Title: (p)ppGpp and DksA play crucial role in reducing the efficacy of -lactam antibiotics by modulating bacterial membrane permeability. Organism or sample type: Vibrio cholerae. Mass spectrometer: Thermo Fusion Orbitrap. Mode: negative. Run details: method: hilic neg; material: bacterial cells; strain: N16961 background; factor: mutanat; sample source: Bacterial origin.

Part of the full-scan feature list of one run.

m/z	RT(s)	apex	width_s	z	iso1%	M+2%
196.8949	382	5.0e4	11	-	-	-
590.9095	382	4.7e4	12	-	-	-
610.0115	382	3.2e4	7	-	-	-
378.9815	382	2.9e4	14	-	-	-
447.9586	382	2.9e4	9	-	-	-
512.0345	382	2.7e4	7	-	-	-
670.0326	382	2.2e4	7	-	-	-
98.9737	382	2.2e4	16	-	-	-
174.0883	382	1.9e4	7	-	-	-
476.9582	382	1.7e4	14	-	-	-
779.0825	382	1.6e4	9	-	-	-
258.9712	382	1.4e4	12	-	-	-
296.0518	382	1.3e4	7	-	-	-
545.9353	382	1.2e4	7	-	-	-
850.9390	382	1.2e4	9	-	-	-
888.8947	382	1.2e4	11	-	-	-
688.8865	382	1.2e4	12	-	-	-
385.0657	382	1.1e4	11	-	-	-
574.9357	382	1.0e4	9	-	-	-
259.0751	382	9.8e3	11	-	-	-
198.0173	382	9.7e3	12	-	-	-
281.0045	382	9.4e3	16	-	-	-
715.0061	382	8.5e3	7	-	-	-
223.0015	382	7.8e3	12	-	-	-
824.8195	382	6.9e3	7	-	-	-
774.9447	382	6.6e3	9	-	-	-
234.1581	382	6.3e3	41	-	-	-
258.0387	384	3.6e4	12	-	-	-
131.0825	384	1.4e4	7	-	-	-
514.9142	384	1.3e4	18	-	-	-
196.9448	384	1.3e4	25	-	-	-
485.9144	384	1.2e4	7	-	-	-
287.9815	384	1.2e4	7	-	-	-
612.8917	384	1.1e4	12	-	-	-
862.7747	384	9.3e3	11	-	-	-
198.9179	384	9.2e3	16	-	-	-
356.0156	384	7.9e3	7	-	-	-
926.8506	384	6.8e3	11	-	-	-
312.1723	384	6.0e3	44	-	-	-
265.1481	384	5.1e3	48	-	-	-
178.9726	386	4.3e4	25	-	-	-
628.8653	386	3.7e4	12	-	-	-
530.8883	386	3.4e4	18	-	-	-
726.8424	386	1.9e4	12	-	-	-
558.1820	386	1.9e4	7	-	-	-
498.1612	386	1.9e4	9	-	-	-
174.9469	386	1.8e4	18	-	-	-
764.7984	386	1.7e4	7	-	-	-
432.9114	386	1.4e4	14	-	-	-
710.8681	386	9.6e3	9	-	-	-
271.1050	386	8.5e3	7	-	-	-
748.8241	386	7.9e3	14	-	-	-
493.9358	386	7.7e3	9	-	-	-
246.9502	386	7.5e3	21	-	-	-
650.8473	386	7.1e3	12	-	-	-
177.0404	386	6.2e3	23	-	-	-
164.9569	386	5.3e3	28	-	-	-
135.9708	386	5.0e3	48	-	-	-
428.8565	388	2.6e4	25	-	-	-
214.8919	388	2.5e4	20	-	-	-
216.9285	388	2.0e4	18	-	-	-
468.8881	388	1.9e4	12	-	-	-
666.8215	388	1.8e4	12	-	-	-
439.0965	388	1.7e4	5	-	-	-
180.9309	388	1.7e4	23	-	-	-
564.7895	388	1.4e4	16	-	-	-
604.8210	388	1.2e4	11	-	-	-
332.8778	388	1.1e4	21	-	-	-
802.7542	388	9.4e3	9	-	-	-
228.0280	388	8.7e3	25	-	-	-
586.7715	388	8.6e3	11	-	-	-
312.8690	388	8.0e3	16	-	-	-
588.8470	388	7.9e3	9	-	-	-
568.8443	388	7.4e3	11	-	-	-
474.2216	388	6.7e3	43	-	-	-
122.0327	388	6.5e3	64	-	-	-
288.8246	388	6.5e3	18	-	-	-
252.0393	388	5.9e3	30	-	-	-
532.8864	388	5.6e3	12	-	-	-
572.8983	388	5.5e3	11	-	-	-
165.0192	389	4.7e4	76	-	-	-
368.8354	389	4.6e4	18	-	-	-
318.1309	389	3.6e4	9	-	-	-
466.8124	389	2.6e4	16	-	-	-
504.7683	389	2.3e4	12	-	-	-
640.7015	389	1.2e4	7	-	-	-
602.7454	389	1.2e4	11	-	-	-
480.7240	389	9.3e3	12	-	-	-
234.9006	389	8.8e3	20	-	-	-
624.7273	389	8.3e3	12	-	-	-
470.8854	389	7.6e3	23	-	-	-
350.8248	389	7.5e3	14	-	-	-
506.8440	389	5.8e3	11	-	-	-
218.0065	389	5.6e3	39	-	-	-
141.9236	389	5.4e3	34	-	-	-
648.8107	389	4.7e3	14	-	-	-
376.9449	391	3.6e4	28	-	-	-
172.8990	391	2.5e4	21	-	-	-
442.7680	391	2.2e4	14	-	-	-
154.9281	391	2.0e4	30	-	-	-
474.9218	391	1.9e4	16	-	-	-
352.8616	391	1.9e4	30	-	-	-
444.7655	391	1.4e4	12	-	-	-
426.7940	391	1.3e4	16	-	-	-
488.7943	391	1.3e4	12	-	-	-
578.7009	391	9.9e3	11	-	-	-
316.8640	391	9.3e3	18	-	-	-
562.7269	391	8.5e3	12	-	-	-
103.0399	391	8.4e3	43	-	-	-
406.7914	391	8.3e3	18	-	-	-
464.7500	391	7.9e3	18	-	-	-
177.0920	391	5.5e3	34	-	-	-
390.8175	391	5.2e3	12	-	-	-
173.1182	391	5.0e3	39	-	-	-
92.0252	391	4.9e3	43	-	-	-
215.0099	391	4.8e3	46	-	-	-
314.9058	393	2.5e4	32	-	-	-
290.8613	393	2.2e4	27	-	-	-
450.8386	393	1.2e4	18	-	-	-
268.8793	393	1.2e4	14	-	-	-
512.8778	393	1.0e4	14	-	-	-
292.8586	393	8.5e3	34	-	-	-
282.7908	393	8.4e3	32	-	-	-
156.9252	393	7.3e3	28	-	-	-
610.8549	393	7.2e3	18	-	-	-
205.1598	393	6.7e3	51	-	-	-
526.7502	393	6.7e3	11	-	-	-
428.7916	393	6.2e3	30	-	-	-
236.9713	393	5.7e3	37	-	-	-
542.7245	393	5.6e3	11	-	-	-
127.0148	393	4.9e3	43	-	-	-
458.9481	393	4.7e3	12	-	-	-
108.9018	395	5.0e4	11	-	-	-
306.8352	395	4.0e4	16	-	-	-
116.9284	395	2.8e4	32	-	-	-
308.8326	395	2.0e4	30	-	-	-
382.7652	395	1.4e4	12	-	-	-
276.9499	395	9.5e3	14	-	-	-
390.8360	395	8.4e3	25	-	-	-
159.1025	395	7.8e3	55	-	-	-
140.9860	395	7.0e3	32	-	-	-
420.7213	395	6.8e3	32	-	-	-
136.8630	395	6.5e3	32	-	-	-
294.1793	395	6.1e3	34	-	-	-
110.0246	395	6.0e3	60	-	-	-
480.7424	395	6.0e3	28	-	-	-
500.7272	395	5.8e3	34	-	-	-
606.8186	395	5.5e3	12	-	-	-
516.7007	395	5.2e3	20	-	-	-
502.7243	395	5.1e3	28	-	-	-
270.2158	395	4.9e3	34	-	-	-
404.8123	397	2.3e4	30	-	-	-
380.7678	397	1.4e4	27	-	-	-
412.8828	397	1.4e4	35	-	-	-
344.7912	397	1.2e4	35	-	-	-
406.8099	397	1.2e4	34	-	-	-
364.7939	397	9.3e3	25	-	-	-
328.8173	397	8.7e3	30	-	-	-
194.9059	397	8.3e3	11	-	-	-
430.8548	397	7.5e3	18	-	-	-
418.7238	397	6.9e3	30	-	-	-
366.8564	397	6.8e3	30	-	-	-
284.7881	397	6.6e3	30	-	-	-
360.9709	397	6.3e3	30	-	-	-
244.8349	397	6.3e3	27	-	-	-
102.9566	397	6.2e3	28	-	-	-
118.0409	397	5.9e3	50	-	-	-
402.7497	397	5.6e3	20	-	-	-
396.9089	397	5.6e3	28	-	-	-
518.6982	397	5.4e3	32	-	-	-
562.7459	397	5.2e3	11	-	-	-
183.1026	397	5.2e3	55	-	-	-
78.9187	397	4.9e3	27	-	-	-
450.8774	397	4.9e3	23	-	-	-
225.1861	398	8.4e3	66	-	-	-
117.0555	398	7.1e3	138	-	-	-
151.0400	398	5.9e3	48	-	-	-
420.2507	398	5.3e3	34	-	-	-
148.0614	398	5.1e3	46	-	-	-
352.9971	398	4.9e3	25	-	-	-
737.0720	400	2.0e4	7	-	-	-
169.8771	400	1.6e4	53	-	-	-
220.9710	400	1.3e4	35	-	-	-
811.0050	400	8.7e3	7	-	-	-
266.8169	400	7.3e3	30	-	-	-
119.0249	400	5.4e3	41	-	-	-
127.0763	400	5.1e3	43	-	-	-
637.1159	402	2.6e4	7	-	-	-
699.1162	402	2.5e4	9	-	-	-
383.1196	402	2.4e4	7	-	-	-
675.0717	402	2.4e4	7	-	-	-
425.1304	402	1.9e4	7	-	-	-
443.1409	402	1.7e4	7	-	-	-
713.0274	402	1.4e4	7	-	-	-
759.1375	402	1.3e4	7	-	-	-
639.1131	402	1.2e4	7	-	-	-
577.0948	402	1.2e4	7	-	-	-
179.0560	402	1.0e4	11	-	-	-
735.0930	402	1.0e4	7	-	-	-
645.1866	402	9.6e3	7	-	-	-
110.0358	402	7.4e3	62	-	-	-
481.0968	402	6.0e3	7	-	-	-
169.0869	402	4.9e3	34	-	-	-
267.0737	404	1.8e4	12	-	-	-
134.8945	405	5.4e4	25	-	-	-
180.8399	405	9.3e3	25	-	-	-
366.7912	405	8.5e3	28	-	-	-
151.0611	405	8.0e3	64	-	-	-
504.7871	405	7.7e3	30	-	-	-
215.0329	405	7.4e3	23	-	-	-
185.1547	405	7.2e3	55	-	-	-
134.0470	407	3.3e4	9	-	-	-
118.9694	407	1.9e4	30	-	-	-
388.8383	407	1.7e4	30	-	-	-
94.9249	407	1.5e4	30	-	-	-
135.0310	407	1.1e4	50	-	-	-
486.8155	407	9.8e3	28	-	-	-
510.8599	407	9.1e3	30	-	-	-
330.8147	407	6.6e3	25	-	-	-
560.7480	407	6.4e3	25	-	-	-
136.0403	407	6.2e3	28	-	-	-
248.8115	407	5.5e3	27	-	-	-
241.1811	407	5.5e3	46	-	-	-
108.0214	407	5.1e3	12	-	-	-
119.9468	407	5.0e3	28	-	-	-
494.8860	407	4.7e3	9	-	-	-
110.8988	409	3.9e4	34	-	-	-
92.9278	409	2.7e4	30	-	-	-
143.9155	409	9.8e3	41	-	-	-
246.8143	409	7.9e3	27	-	-	-
167.9832	409	7.5e3	23	-	-	-
478.7450	409	7.4e3	28	-	-	-
584.7924	409	6.9e3	16	-	-	-
488.8130	409	6.5e3	25	-	-	-
462.7711	409	6.4e3	27	-	-	-
600.7666	409	6.3e3	28	-	-	-
608.8370	409	6.1e3	16	-	-	-
354.8593	409	6.1e3	23	-	-	-
268.8141	409	5.8e3	30	-	-	-
162.9398	409	5.3e3	27	-	-	-
235.0759	411	2.4e4	9	-	-	-
176.8433	411	1.7e4	39	-	-	-
135.9208	411	1.3e4	30	-	-	-
346.7887	411	1.1e4	32	-	-	-
502.7895	411	1.0e4	34	-	-	-
172.9578	411	9.1e3	25	-	-	-
187.0976	411	8.6e3	55	-	-	-
548.8169	411	8.3e3	46	-	-	-
88.0038	411	7.4e3	57	-	-	-
524.7722	411	7.4e3	34	-	-	-
160.9113	411	7.1e3	48	-	-	-
112.8959	411	7.0e3	32	-	-	-
310.8513	411	6.8e3	25	-	-	-
264.8428	411	6.0e3	30	-	-	-
100.0038	411	5.4e3	34	-	-	-
586.7905	411	5.0e3	14	-	-	-
380.8893	411	5.0e3	23	-	-	-
326.1879	411	4.9e3	21	-	-	-
254.8848	413	1.7e4	23	-	-	-
279.2331	413	6.7e3	51	-	-	-
158.9116	413	6.6e3	46	-	-	-
701.1917	414	4.5e4	9	-	-	-
763.1919	414	2.8e4	7	-	-	-
823.2133	414	2.2e4	7	-	-	-
711.2207	414	1.7e4	5	-	-	-
178.8429	414	1.6e4	41	-	-	-
167.8775	414	1.6e4	67	-	-	-
248.9735	414	7.6e3	57	-	-	-
93.0092	414	7.4e3	39	-	-	-
325.0211	414	7.3e3	7	-	-	-
112.0232	414	7.3e3	60	-	-	-
230.8403	414	6.8e3	25	-	-	-
113.0606	414	5.9e3	23	-	-	-
112.0402	414	5.9e3	39	-	-	-
464.7683	414	5.4e3	28	-	-	-
171.0774	414	5.0e3	14	-	-	-
134.0471	416	3.1e4	26	-	-	-
227.0440	416	2.7e4	9	-	-	-
99.0062	416	2.3e4	25	-	-	-
236.9186	416	1.4e4	21	-	-	-
174.9924	416	1.4e4	41	-	-	-
178.8404	416	1.1e4	35	-	-	-
124.0402	416	8.5e3	64	-	-	-
300.9768	416	7.6e3	7	-	-	-
526.7688	416	7.0e3	20	-	-	-
435.2697	416	6.2e3	48	-	-	-
339.2001	416	6.0e3	32	-	-	-
127.0399	416	5.9e3	39	-	-	-
270.9161	416	5.6e3	27	-	-	-
212.8741	416	5.5e3	18	-	-	-
682.7697	416	5.1e3	14	-	-	-
108.9018	418	4.9e4	7	-	-	-
157.0869	418	3.3e4	133	-	-	-
158.9699	418	2.6e4	18	-	-	-
256.8821	418	7.4e3	20	-	-	-
143.9913	418	6.6e3	25	-	-	-
336.8879	418	6.3e3	12	-	-	-
322.7442	418	5.2e3	12	-	-	-
452.8365	418	5.2e3	14	-	-	-
360.8226	418	4.8e3	20	-	-	-
167.0713	418	4.7e3	14	-	-	-
278.9293	420	2.4e4	27	-	-	-
159.9652	420	1.3e4	23	-	-	-
180.8400	420	9.5e3	12	-	-	-
334.8957	420	9.4e3	20	-	-	-
297.2437	420	9.4e3	59	-	-	-
94.9804	420	8.8e3	27	-	-	-
247.0491	420	8.3e3	7	-	-	-
368.8931	420	8.0e3	18	-	-	-
408.8284	420	7.1e3	18	-	-	-
318.8644	420	5.1e3	14	-	-	-
466.8701	420	5.0e3	16	-	-	-
382.8865	420	4.8e3	12	-	-	-
213.1861	420	4.7e3	50	-	-	-
270.8588	421	4.2e4	27	-	-	-
115.0399	421	4.0e4	138	-	-	-
272.8562	421	1.7e4	21	-	-	-
370.8334	421	1.6e4	23	-	-	-
326.8252	421	1.4e4	20	-	-	-
468.8105	421	1.2e4	16	-	-	-
370.8150	421	1.2e4	7	-	-	-
424.8024	421	1.1e4	7	-	-	-
540.7457	421	1.1e4	5	-	-	-
145.0869	421	1.0e4	97	-	-	-
228.8481	421	9.2e3	30	-	-	-
408.7710	421	9.2e3	11	-	-	-
542.7428	421	9.0e3	16	-	-	-
328.8228	421	7.1e3	12	-	-	-
387.2755	421	7.0e3	51	-	-	-
136.9226	421	6.6e3	11	-	-	-
372.8127	421	6.0e3	11	-	-	-
432.8729	421	5.9e3	18	-	-	-
375.2485	421	5.3e3	50	-	-	-
158.0821	421	5.2e3	43	-	-	-
114.9802	423	4.8e4	14	-	-	-
827.2681	423	4.3e4	5	-	-	-
394.8595	423	3.8e4	12	-	-	-
296.8825	423	3.3e4	12	-	-	-
448.8467	423	3.0e4	12	-	-	-
236.8613	423	2.5e4	9	-	-	-
432.8154	423	2.5e4	7	-	-	-
334.8385	423	2.4e4	7	-	-	-
160.9492	423	2.3e4	9	-	-	-
116.9594	423	2.0e4	7	-	-	-
352.8679	423	1.4e4	14	-	-	-
530.7927	423	1.3e4	11	-	-	-
628.7697	423	1.1e4	9	-	-	-
396.8576	423	1.0e4	12	-	-	-
336.8541	423	8.9e3	11	-	-	-
336.8365	423	8.2e3	12	-	-	-
298.8807	423	8.0e3	11	-	-	-
238.8769	423	7.9e3	11	-	-	-
156.9649	423	7.6e3	14	-	-	-
434.8135	423	7.5e3	9	-	-	-
280.8876	425	5.0e4	11	-	-	-
350.8697	425	4.2e4	12	-	-	-
492.8369	425	2.4e4	12	-	-	-
590.8142	425	2.1e4	11	-	-	-
526.8341	425	1.4e4	16	-	-	-
254.8908	425	1.3e4	12	-	-	-
282.8857	425	1.2e4	11	-	-	-
450.8449	425	9.7e3	9	-	-	-
494.8345	425	9.6e3	11	-	-	-
478.8209	425	6.3e3	9	-	-	-
370.8515	425	6.2e3	11	-	-	-
160.9679	425	5.4e3	11	-	-	-
157.0150	427	5.0e4	11	-	-	-
157.0095	427	3.0e4	9	-	-	-
156.4685	427	2.2e4	11	-	-	-
157.5157	427	2.1e4	11	-	-	-
118.9306	427	1.9e4	16	-	-	-
380.8628	427	1.9e4	9	-	-	-
157.0132	427	1.7e4	9	-	-	-
230.9235	427	1.6e4	9	-	-	-
143.9704	427	1.5e4	9	-	-	-
282.9032	427	9.9e3	7	-	-	-
592.8119	427	9.1e3	9	-	-	-
134.9444	427	7.9e3	21	-	-	-
181.0718	427	7.3e3	14	-	-	-
630.7852	427	7.0e3	7	-	-	-
434.8310	427	6.9e3	11	-	-	-
676.7733	427	5.0e3	9	-	-	-
786.7872	428	5.4e4	7	-	-	-
324.9138	428	5.3e4	7	-	-	-
648.8744	428	5.2e4	7	-	-	-
476.8416	428	4.9e4	9	-	-	-
396.8940	428	4.0e4	9	-	-	-
356.9414	428	4.0e4	7	-	-	-
384.8671	428	3.7e4	11	-	-	-
139.9755	428	3.7e4	9	-	-	-
286.8901	428	3.7e4	11	-	-	-
494.8708	428	3.6e4	9	-	-	-
606.8636	428	3.6e4	7	-	-	-
770.7730	428	3.6e4	7	-	-	-
650.8540	428	3.5e4	7	-	-	-
688.7907	428	3.4e4	9	-	-	-
674.7939	428	3.2e4	9	-	-	-
426.8776	428	3.1e4	7	-	-	-
454.9180	428	2.9e4	7	-	-	-
354.9246	428	2.8e4	9	-	-	-
